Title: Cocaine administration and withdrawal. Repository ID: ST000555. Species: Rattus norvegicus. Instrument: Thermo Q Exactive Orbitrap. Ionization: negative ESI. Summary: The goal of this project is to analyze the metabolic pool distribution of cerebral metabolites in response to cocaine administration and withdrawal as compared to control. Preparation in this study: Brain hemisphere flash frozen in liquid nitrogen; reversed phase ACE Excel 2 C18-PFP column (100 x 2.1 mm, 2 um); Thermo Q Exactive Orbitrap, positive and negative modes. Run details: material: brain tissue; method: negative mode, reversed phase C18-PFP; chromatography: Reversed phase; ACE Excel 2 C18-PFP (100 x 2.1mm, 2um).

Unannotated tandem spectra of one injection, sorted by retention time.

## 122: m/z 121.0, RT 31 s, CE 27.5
High, 30-100%: [121.0]
Low, 0-10%: [77.0	93.1	100.1]

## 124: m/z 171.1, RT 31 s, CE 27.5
High, 30-100%: [126.8	171.1]
Mid, 10-30%: [153.1]
Low, 0-10%: [85.2	94.9	101.2	106.1	108.9	110.5	115.1	124.9	128.0	129.0	151.9]

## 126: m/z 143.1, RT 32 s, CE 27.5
High, 30-100%: [143.1]
Low, 0-10%: [99.0	107.1	125.0]

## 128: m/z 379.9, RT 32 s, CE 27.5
High, 30-100%: [282.0]
Mid, 10-30%: [283.0	336.0	362.1]
Low, 0-10%: [158.8	180.9	264.1	279.0	292.1	317.0	335.2]

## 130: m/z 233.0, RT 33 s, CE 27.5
High, 30-100%: [144.9]
Mid, 10-30%: [171.0]
Low, 0-10%: [127.0	214.9]

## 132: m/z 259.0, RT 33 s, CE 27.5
High, 30-100%: [241.0]

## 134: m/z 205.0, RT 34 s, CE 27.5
High, 30-100%: [125.0	187.1]
Low, 0-10%: [143.0	144.8	161.0	169.0	183.4]

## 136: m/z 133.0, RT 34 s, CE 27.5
High, 30-100%: [114.9	132.9]
Low, 0-10%: [71.0	87.0]

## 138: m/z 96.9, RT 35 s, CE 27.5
High, 30-100%: [97.0]
Low, 0-10%: [79.0]

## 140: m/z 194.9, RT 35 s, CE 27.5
High, 30-100%: [177.0]
Low, 0-10%: [97.0]

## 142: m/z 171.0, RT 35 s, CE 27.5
High, 30-100%: [78.9]
Low, 0-10%: [153.0	171.0]

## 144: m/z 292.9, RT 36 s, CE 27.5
High, 30-100%: [195.0]

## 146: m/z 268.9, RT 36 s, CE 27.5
High, 30-100%: [170.9]
Low, 0-10%: [251.0]

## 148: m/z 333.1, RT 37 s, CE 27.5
High, 30-100%: [153.0	241.0]
Low, 0-10%: [154.0	242.0]

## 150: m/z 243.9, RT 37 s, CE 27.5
High, 30-100%: [96.9	146.0	181.8	199.6]
Mid, 10-30%: [181.2]
Low, 0-10%: [168.0	180.0	198.4]

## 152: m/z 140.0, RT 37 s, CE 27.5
High, 30-100%: [78.8	139.9]

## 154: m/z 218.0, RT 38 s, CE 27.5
High, 30-100%: [168.0]

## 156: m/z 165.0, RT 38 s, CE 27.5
High, 30-100%: [129.0	146.9]
Low, 0-10%: [75.0	85.0	165.0]

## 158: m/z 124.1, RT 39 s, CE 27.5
High, 30-100%: [124.0]

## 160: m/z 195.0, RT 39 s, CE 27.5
High, 30-100%: [128.9	176.9]
Mid, 10-30%: [158.9]
Low, 0-10%: [75.0	98.9]

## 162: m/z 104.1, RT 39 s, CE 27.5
High, 30-100%: [103.9]
Low, 0-10%: [74.0]

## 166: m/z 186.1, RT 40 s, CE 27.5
High, 30-100%: [124.0	147.0	148.1	166.0	167.0	168.0]
Mid, 10-30%: [91.0	92.0	93.0	116.0	117.2	118.1	121.6	123.1	136.0	141.0	146.1]
Low, 0-10%: [148.9]

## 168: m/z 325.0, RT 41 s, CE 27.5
High, 30-100%: [145.1	179.0]
Low, 0-10%: [113.0	127.0	143.0	160.9]

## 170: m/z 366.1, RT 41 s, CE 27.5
High, 30-100%: [178.9	186.0]
Mid, 10-30%: [185.0]
Low, 0-10%: [113.0	119.0	123.9	131.0	143.0	161.0	180.0	184.3	246.2	275.0	276.1	305.1	306.0	348.3]

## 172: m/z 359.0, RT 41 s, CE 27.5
High, 30-100%: [179.0	242.1	272.8	273.9]
Mid, 10-30%: [143.0	171.0	220.8	236.8	239.1	269.0	274.9	276.0	288.8	296.8	339.9	340.9]
Low, 0-10%: [303.0	315.0]

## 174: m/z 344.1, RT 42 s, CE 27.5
High, 30-100%: [163.9]
Low, 0-10%: [179.0]

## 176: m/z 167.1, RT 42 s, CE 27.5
High, 30-100%: [123.9	167.0]
Low, 0-10%: [124.9]

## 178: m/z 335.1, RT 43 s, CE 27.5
High, 30-100%: [167.0]

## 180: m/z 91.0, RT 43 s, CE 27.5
High, 30-100%: [91.1]
Low, 0-10%: [59.1	71.0	89.0]

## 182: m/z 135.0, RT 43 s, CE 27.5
High, 30-100%: [91.0]
Low, 0-10%: [135.0]
